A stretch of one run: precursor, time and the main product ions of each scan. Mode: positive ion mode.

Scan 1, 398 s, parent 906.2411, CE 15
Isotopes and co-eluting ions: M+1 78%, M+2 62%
INTENSE (above 40% of base peak)	221.0819; 281.0454; 341.0136; 355.0648; 429.0823
MODERATE (10-40%)	207.0291; 266.9929; 430.0767; 431.0774; 906.2537

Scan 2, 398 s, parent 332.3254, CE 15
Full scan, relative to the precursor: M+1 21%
INTENSE (above 40% of base peak)	240.2647; 332.3253
MODERATE (10-40%)	91.0532; 241.2673
FAINT (below 10%)	92.0565; 242.2692

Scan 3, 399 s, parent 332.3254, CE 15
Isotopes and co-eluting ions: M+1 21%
INTENSE (above 40% of base peak)	240.2644; 332.3253
MODERATE (10-40%)	91.0530
FAINT (below 10%)	65.0379; 92.0563; 241.2667; 242.2715

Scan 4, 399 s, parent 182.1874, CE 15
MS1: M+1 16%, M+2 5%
INTENSE (above 40% of base peak)	122.0810; 154.0817; 155.0841; 182.1910
MODERATE (10-40%)	91.0527; 102.9662; 141.0332; 182.1849

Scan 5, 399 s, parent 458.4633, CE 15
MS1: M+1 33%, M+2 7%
INTENSE (above 40% of base peak)	366.4045; 458.4647
MODERATE (10-40%)	212.2330
FAINT (below 10%)	91.0536; 174.0550; 204.8909; 273.2915; 379.3994; 443.2884; 448.8320

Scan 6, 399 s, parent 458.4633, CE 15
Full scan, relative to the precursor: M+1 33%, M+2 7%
INTENSE (above 40% of base peak)	366.4034; 458.4652
MODERATE (10-40%)	212.2355; 367.4070
FAINT (below 10%)	101.0419; 212.2292; 333.1251; 338.2094; 428.3924; 442.9026

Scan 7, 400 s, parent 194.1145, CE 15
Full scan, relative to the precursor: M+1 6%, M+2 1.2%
INTENSE (above 40% of base peak)	122.0950; 135.0400; 136.0456; 152.1227; 163.0397
MODERATE (10-40%)	83.0551; 107.0466; 130.0671; 177.1376; 179.0680

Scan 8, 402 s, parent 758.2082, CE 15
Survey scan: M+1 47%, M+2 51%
INTENSE (above 40% of base peak)	221.0815; 281.0470
MODERATE (10-40%)	147.0627; 207.0292; 282.0476; 341.0125; 342.0125; 429.0823; 503.0963; 758.2186

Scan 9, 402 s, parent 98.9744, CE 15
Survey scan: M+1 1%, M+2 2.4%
INTENSE (above 40% of base peak)	55.0150; 73.0059; 80.0565; 83.9825; 94.9814
MODERATE (10-40%)	52.8996

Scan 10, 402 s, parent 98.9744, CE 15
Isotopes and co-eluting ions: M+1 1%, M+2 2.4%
INTENSE (above 40% of base peak)	77.1913
FAINT (below 10%)	89.0761

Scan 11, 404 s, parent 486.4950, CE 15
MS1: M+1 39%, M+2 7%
INTENSE (above 40% of base peak)	394.4385; 486.4966
MODERATE (10-40%)	161.8274; 212.2361; 253.1194; 307.7472
FAINT (below 10%)	138.9051; 240.2649; 294.9609; 395.4353

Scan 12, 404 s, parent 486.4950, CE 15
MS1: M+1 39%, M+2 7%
INTENSE (above 40% of base peak)	394.4359; 486.4962
MODERATE (10-40%)	104.8566; 212.2334; 395.4402
FAINT (below 10%)	125.9760; 206.9932; 240.2689; 305.1505; 395.1370

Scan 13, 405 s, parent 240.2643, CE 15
INTENSE (above 40% of base peak)	97.0753; 107.0860; 133.8541; 143.0940; 145.1048; 158.0701; 187.0873; 215.0014; 223.1414; 240.2660

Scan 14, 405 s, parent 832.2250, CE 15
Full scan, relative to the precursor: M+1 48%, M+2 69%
INTENSE (above 40% of base peak)	355.0641
MODERATE (10-40%)	73.0460; 207.0269; 221.0804; 267.9961; 281.0455; 283.0452; 356.0632; 832.2266
FAINT (below 10%)	282.0434

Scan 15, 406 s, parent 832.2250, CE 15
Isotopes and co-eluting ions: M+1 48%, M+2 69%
INTENSE (above 40% of base peak)	281.0468; 355.0638
MODERATE (10-40%)	147.0626; 207.0300; 221.0811; 341.0133; 342.0130; 356.0645; 357.0632; 415.0266

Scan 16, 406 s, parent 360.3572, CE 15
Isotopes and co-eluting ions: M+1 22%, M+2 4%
INTENSE (above 40% of base peak)	268.2958; 360.3563
MODERATE (10-40%)	91.0530
FAINT (below 10%)	92.0568; 153.0882; 178.1028; 269.2949; 269.3021; 301.1949; 306.7658

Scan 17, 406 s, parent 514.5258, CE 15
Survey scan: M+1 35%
INTENSE (above 40% of base peak)	422.4651; 514.5262
MODERATE (10-40%)	240.2625; 423.4678
FAINT (below 10%)	243.1324; 293.1431; 306.1013; 306.1637; 332.1407; 365.9359

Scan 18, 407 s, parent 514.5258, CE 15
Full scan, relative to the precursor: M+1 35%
INTENSE (above 40% of base peak)	422.4644; 514.5273
MODERATE (10-40%)	240.2625
FAINT (below 10%)	91.0536; 241.2660; 268.2959; 423.1815; 423.4656; 423.4765; 424.4003

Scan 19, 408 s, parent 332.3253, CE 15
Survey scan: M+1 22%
INTENSE (above 40% of base peak)	240.2648; 332.3256
MODERATE (10-40%)	91.0531
FAINT (below 10%)	58.0639; 92.0576; 241.2672

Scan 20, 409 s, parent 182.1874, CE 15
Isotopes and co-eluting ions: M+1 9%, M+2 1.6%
INTENSE (above 40% of base peak)	93.0563; 102.9662; 135.0784; 137.0591; 154.0843; 168.0363; 182.1908
MODERATE (10-40%)	127.0583; 150.0373; 182.1845

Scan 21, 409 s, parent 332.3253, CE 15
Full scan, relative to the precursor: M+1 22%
INTENSE (above 40% of base peak)	240.2647; 332.3256
MODERATE (10-40%)	91.0531
FAINT (below 10%)	92.0565; 241.2683; 242.2724

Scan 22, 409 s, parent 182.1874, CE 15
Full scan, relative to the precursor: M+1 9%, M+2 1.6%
INTENSE (above 40% of base peak)	96.0810; 101.1156; 108.0784; 124.1091; 154.0815
MODERATE (10-40%)	77.0393; 79.0976; 107.0447; 155.0848; 155.0893

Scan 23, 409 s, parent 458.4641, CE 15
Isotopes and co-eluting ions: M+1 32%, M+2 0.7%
INTENSE (above 40% of base peak)	366.4003; 458.4659
MODERATE (10-40%)	212.2337; 367.4126
FAINT (below 10%)	164.9292; 217.0866; 249.0691; 283.2909; 367.3836; 420.8229

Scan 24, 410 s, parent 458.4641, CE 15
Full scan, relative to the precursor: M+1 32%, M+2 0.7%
INTENSE (above 40% of base peak)	366.4042; 458.4625
MODERATE (10-40%)	212.2328; 367.4056
FAINT (below 10%)	91.0535; 244.0957; 279.1270; 361.1443; 445.1390; 454.9240

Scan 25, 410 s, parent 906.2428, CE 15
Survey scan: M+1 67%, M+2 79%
INTENSE (above 40% of base peak)	207.0286; 221.0809; 281.0455; 341.0127; 355.0633; 429.0810
MODERATE (10-40%)	266.9937; 282.0452; 357.0641; 906.2408

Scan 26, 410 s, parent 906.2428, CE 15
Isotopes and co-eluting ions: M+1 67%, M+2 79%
INTENSE (above 40% of base peak)	207.0293; 221.0813; 281.0469; 341.0132; 355.0637; 429.0826; 906.2414
MODERATE (10-40%)	356.0673; 357.0607; 430.0813

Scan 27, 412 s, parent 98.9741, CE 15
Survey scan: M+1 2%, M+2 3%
INTENSE (above 40% of base peak)	50.3239; 50.4202; 54.1170; 55.8099; 56.9525; 57.6992; 59.1623; 74.5748; 94.2349; 96.1854

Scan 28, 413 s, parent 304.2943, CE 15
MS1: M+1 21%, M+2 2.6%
INTENSE (above 40% of base peak)	91.0537; 212.2333; 304.2939
MODERATE (10-40%)	213.2385
FAINT (below 10%)	131.8271; 152.0373; 152.0724; 160.0543; 213.2302; 270.7784

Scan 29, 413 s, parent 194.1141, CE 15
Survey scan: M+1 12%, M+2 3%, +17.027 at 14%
INTENSE (above 40% of base peak)	135.0423
MODERATE (10-40%)	77.0373; 107.0492; 108.0531; 117.0694; 136.0980; 145.0613; 152.0733; 167.0825; 179.1146

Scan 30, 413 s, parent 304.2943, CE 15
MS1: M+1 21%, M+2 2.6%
INTENSE (above 40% of base peak)	212.2331; 304.2945
MODERATE (10-40%)	91.0530; 213.2369
FAINT (below 10%)	92.0562; 133.0659; 154.0855; 227.1018; 233.1159; 241.8216

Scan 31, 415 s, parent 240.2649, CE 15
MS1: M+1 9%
INTENSE (above 40% of base peak)	140.9552; 180.0519; 240.2618; 240.2664
MODERATE (10-40%)	119.0556; 130.0832; 138.9476; 164.9014; 192.9184; 235.1022

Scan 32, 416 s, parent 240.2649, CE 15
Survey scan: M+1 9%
INTENSE (above 40% of base peak)	240.2645
MODERATE (10-40%)	127.0557; 186.0545; 226.2114
FAINT (below 10%)	71.0668; 105.0684; 174.0899; 198.0749; 207.1460; 226.0989

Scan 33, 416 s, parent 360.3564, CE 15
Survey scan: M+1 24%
INTENSE (above 40% of base peak)	268.2948; 360.3571
MODERATE (10-40%)	91.0535
FAINT (below 10%)	92.0567; 149.0928; 150.0911; 153.0883; 242.0768; 269.2931; 269.3005

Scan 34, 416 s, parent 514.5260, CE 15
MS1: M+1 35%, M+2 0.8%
INTENSE (above 40% of base peak)	514.5257
MODERATE (10-40%)	240.2647; 422.4658; 423.4660
FAINT (below 10%)	239.1439; 241.2648; 329.0631; 362.8280; 422.4536; 492.9466

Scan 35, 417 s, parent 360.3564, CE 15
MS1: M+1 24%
INTENSE (above 40% of base peak)	268.2946; 360.3561
MODERATE (10-40%)	91.0530
FAINT (below 10%)	65.0387; 92.0557; 173.0712; 188.1082; 269.2953; 269.3021; 269.9644

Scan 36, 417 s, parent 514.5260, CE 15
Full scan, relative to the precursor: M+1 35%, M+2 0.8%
INTENSE (above 40% of base peak)	422.4631; 514.5259
MODERATE (10-40%)	240.2602; 240.2681; 423.4712
FAINT (below 10%)	226.2460; 241.2664; 269.2989; 484.5487; 497.1892

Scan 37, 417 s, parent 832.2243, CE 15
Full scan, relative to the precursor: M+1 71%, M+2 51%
INTENSE (above 40% of base peak)	281.0467; 355.0647
MODERATE (10-40%)	147.0623; 207.0288; 221.0838; 222.0807; 283.0476; 342.0091; 356.0673; 832.2322

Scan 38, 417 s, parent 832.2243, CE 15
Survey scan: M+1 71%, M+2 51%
INTENSE (above 40% of base peak)	281.0449; 355.0630
MODERATE (10-40%)	221.0815; 266.9938; 326.9616; 341.0122; 342.0149; 356.0661; 415.0287; 832.2280

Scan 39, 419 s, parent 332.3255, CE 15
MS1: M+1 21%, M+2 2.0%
INTENSE (above 40% of base peak)	240.2642; 332.3251
MODERATE (10-40%)	91.0531
FAINT (below 10%)	92.0567; 241.2683

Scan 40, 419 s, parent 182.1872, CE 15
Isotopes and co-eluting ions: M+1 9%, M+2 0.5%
INTENSE (above 40% of base peak)	98.9733; 122.0822; 146.0923
MODERATE (10-40%)	75.0868; 91.0527; 141.9659; 165.0488

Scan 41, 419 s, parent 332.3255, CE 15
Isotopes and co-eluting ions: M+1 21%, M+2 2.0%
INTENSE (above 40% of base peak)	240.2642; 332.3256
MODERATE (10-40%)	91.0531
FAINT (below 10%)	92.0561; 241.2685

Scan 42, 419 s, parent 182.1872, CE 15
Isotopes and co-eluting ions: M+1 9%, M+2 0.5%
INTENSE (above 40% of base peak)	84.0776; 127.0546; 168.0437; 182.1848
MODERATE (10-40%)	92.0471; 103.0375; 120.1425; 120.9774; 121.0013; 123.0995

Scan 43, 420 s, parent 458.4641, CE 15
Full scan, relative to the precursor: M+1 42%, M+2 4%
INTENSE (above 40% of base peak)	212.2331; 366.4001; 458.4639
MODERATE (10-40%)	55.9650; 367.4060
FAINT (below 10%)	221.8636; 255.2808; 349.4061; 367.3979; 378.2856

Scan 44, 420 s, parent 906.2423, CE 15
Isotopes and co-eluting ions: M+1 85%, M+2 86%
INTENSE (above 40% of base peak)	281.0466; 341.0117; 355.0634; 906.2447
MODERATE (10-40%)	207.0268; 221.0787; 342.0132; 343.0092; 429.0802; 430.0773

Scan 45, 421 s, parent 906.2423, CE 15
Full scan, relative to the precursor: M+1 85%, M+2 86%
INTENSE (above 40% of base peak)	221.0800; 281.0463; 341.0109; 355.0643; 429.0800
MODERATE (10-40%)	147.0632; 207.0294; 342.0127; 356.0612; 430.0771

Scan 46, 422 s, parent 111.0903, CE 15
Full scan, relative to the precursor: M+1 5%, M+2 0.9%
INTENSE (above 40% of base peak)	111.0894

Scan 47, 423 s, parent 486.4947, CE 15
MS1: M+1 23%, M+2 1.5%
INTENSE (above 40% of base peak)	394.4327; 486.4899
MODERATE (10-40%)	163.0752; 240.2666; 249.0188; 260.1250; 268.0578; 394.4447; 395.4370; 486.5007

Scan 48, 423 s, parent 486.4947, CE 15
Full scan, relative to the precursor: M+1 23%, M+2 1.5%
INTENSE (above 40% of base peak)	394.4350; 486.4957
MODERATE (10-40%)	212.2363
FAINT (below 10%)	177.1072; 198.2185; 240.2637; 288.1167; 306.1341; 352.1122; 470.1881

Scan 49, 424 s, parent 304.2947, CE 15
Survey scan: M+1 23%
INTENSE (above 40% of base peak)	212.2327; 304.2949
MODERATE (10-40%)	91.0524; 212.2382
FAINT (below 10%)	79.0529; 80.9221; 181.1644; 213.2361; 224.1252; 230.0695

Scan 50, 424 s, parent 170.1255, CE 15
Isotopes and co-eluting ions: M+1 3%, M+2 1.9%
INTENSE (above 40% of base peak)	55.0701; 68.0484; 71.0148; 71.0676; 91.9622; 111.0910; 117.0448; 137.9690; 143.0692; 154.0291

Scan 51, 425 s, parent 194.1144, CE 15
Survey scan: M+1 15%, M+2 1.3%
INTENSE (above 40% of base peak)	107.0473
MODERATE (10-40%)	133.0360; 135.0421; 135.0471; 149.0227; 149.1034; 180.1572; 194.1148
FAINT (below 10%)	77.0362; 180.0842

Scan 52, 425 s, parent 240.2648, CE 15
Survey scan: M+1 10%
INTENSE (above 40% of base peak)	240.2645
MODERATE (10-40%)	79.0530; 87.0435; 107.0854; 156.0900; 162.0897; 176.1271; 181.1321; 223.1438
FAINT (below 10%)	73.0631

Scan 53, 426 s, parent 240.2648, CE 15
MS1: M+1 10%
INTENSE (above 40% of base peak)	240.2618
MODERATE (10-40%)	93.0700; 107.0834; 130.0605; 158.0762; 167.8516; 179.0680; 204.0817; 223.1438; 226.0992

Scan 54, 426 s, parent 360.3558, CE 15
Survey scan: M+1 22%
INTENSE (above 40% of base peak)	268.2960; 360.3565
MODERATE (10-40%)	91.0529
FAINT (below 10%)	61.0760; 119.0838; 135.0807; 163.0776; 269.2996; 270.3034; 282.7109

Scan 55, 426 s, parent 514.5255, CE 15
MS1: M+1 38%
INTENSE (above 40% of base peak)	422.4624; 514.5249
MODERATE (10-40%)	240.2653; 423.4630
FAINT (below 10%)	58.0645; 123.0809; 183.9547; 241.2704; 348.1613; 450.1924

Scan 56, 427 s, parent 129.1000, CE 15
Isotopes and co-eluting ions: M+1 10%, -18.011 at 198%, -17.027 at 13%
INTENSE (above 40% of base peak)	103.0552; 129.1002

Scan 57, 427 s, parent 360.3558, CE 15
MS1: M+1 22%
INTENSE (above 40% of base peak)	268.2952; 360.3565
MODERATE (10-40%)	91.0530
FAINT (below 10%)	84.0813; 137.0582; 171.0436; 188.1554; 269.2898; 269.3002; 342.2208

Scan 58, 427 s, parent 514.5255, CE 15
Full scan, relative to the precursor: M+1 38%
INTENSE (above 40% of base peak)	514.5240
MODERATE (10-40%)	240.2648; 422.4658; 423.4650
FAINT (below 10%)	240.2705; 241.2645; 241.2720; 343.1117; 422.4515; 423.4744

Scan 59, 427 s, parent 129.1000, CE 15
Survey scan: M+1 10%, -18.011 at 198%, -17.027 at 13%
INTENSE (above 40% of base peak)	129.0996
MODERATE (10-40%)	94.0654; 96.0643; 105.0023; 111.0904

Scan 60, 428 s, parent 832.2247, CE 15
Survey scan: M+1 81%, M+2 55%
INTENSE (above 40% of base peak)	221.0798; 355.0646
MODERATE (10-40%)	207.0302; 266.9943; 281.0421; 281.0513; 341.0113; 356.0629; 357.0575; 832.2252

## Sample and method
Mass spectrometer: Waters SYNAPT G2-S
